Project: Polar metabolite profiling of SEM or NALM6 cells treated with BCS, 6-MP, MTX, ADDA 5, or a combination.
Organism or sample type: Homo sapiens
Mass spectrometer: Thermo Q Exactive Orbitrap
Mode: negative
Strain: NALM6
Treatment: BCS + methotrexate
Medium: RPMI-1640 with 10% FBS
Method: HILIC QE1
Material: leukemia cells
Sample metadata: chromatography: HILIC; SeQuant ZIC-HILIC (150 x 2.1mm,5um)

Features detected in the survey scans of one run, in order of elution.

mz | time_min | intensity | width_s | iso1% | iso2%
161.009 | 14.82 | 4.4e5 | 13 | - | -
174.017 | 14.98 | 4.7e5 | 10 | - | -
101.025 | 15.01 | 1.2e6 | 23 | - | -
111.009 | 15.01 | 1.0e6 | 10 | - | -
166.015 | 15.01 | 7.6e5 | 10 | 11 | -
154.015 | 15.04 | 5.9e6 | 7 | 6 | -
175.025 | 15.04 | 3.7e6 | 7 | - | -
335.017 | 15.04 | 3.4e6 | 3 | 13 | 9
170.010 | 15.04 | 3.4e6 | 7 | - | -
426.955 | 15.04 | 3.1e6 | 3 | 18 | 10
306.986 | 15.04 | 3.0e6 | 6 | 13 | 9
381.971 | 15.04 | 2.4e6 | 3 | - | -
366.971 | 15.04 | 1.9e6 | 7 | 13 | 6
172.958 | 15.04 | 1.7e6 | 7 | - | -
382.965 | 15.04 | 1.5e6 | 3 | 24 | 4
322.981 | 15.04 | 1.3e6 | 4 | 16 | 11
116.929 | 15.04 | 9.1e5 | 8 | - | -
291.009 | 15.04 | 8.4e5 | 4 | 11 | 6
194.906 | 15.04 | 8.4e5 | 7 | - | -
255.233 | 15.04 | 8.3e5 | 11 | - | -
154.947 | 15.04 | 7.7e5 | 7 | - | -
251.016 | 15.04 | 7.5e5 | 4 | - | -
293.176 | 15.04 | 7.5e5 | 6 | 16 | -
168.984 | 15.04 | 7.0e5 | 8 | - | -
229.977 | 15.04 | 6.6e5 | 4 | - | -
335.008 | 15.04 | 6.4e5 | 4 | 12 | -
311.881 | 15.04 | 6.1e5 | 3 | - | -
244.008 | 15.04 | 5.7e5 | 4 | 11 | -
257.982 | 15.04 | 5.7e5 | 7 | 14 | -
232.925 | 15.04 | 5.7e5 | 3 | - | -
313.878 | 15.04 | 4.8e5 | 3 | - | -
212.974 | 15.04 | 4.4e5 | 8 | - | -
306.986 | 15.17 | 2.6e6 | 5 | - | -
335.017 | 15.17 | 1.7e6 | 5 | - | -
426.955 | 15.17 | 1.6e6 | 5 | 16 | -
322.981 | 15.17 | 8.4e5 | 5 | 14 | -
381.970 | 15.17 | 7.1e5 | 5 | - | -
257.982 | 15.17 | 5.5e5 | 6 | - | -
198.004 | 15.20 | 4.8e6 | 7 | 7 | -
213.999 | 15.20 | 3.8e6 | 7 | - | -
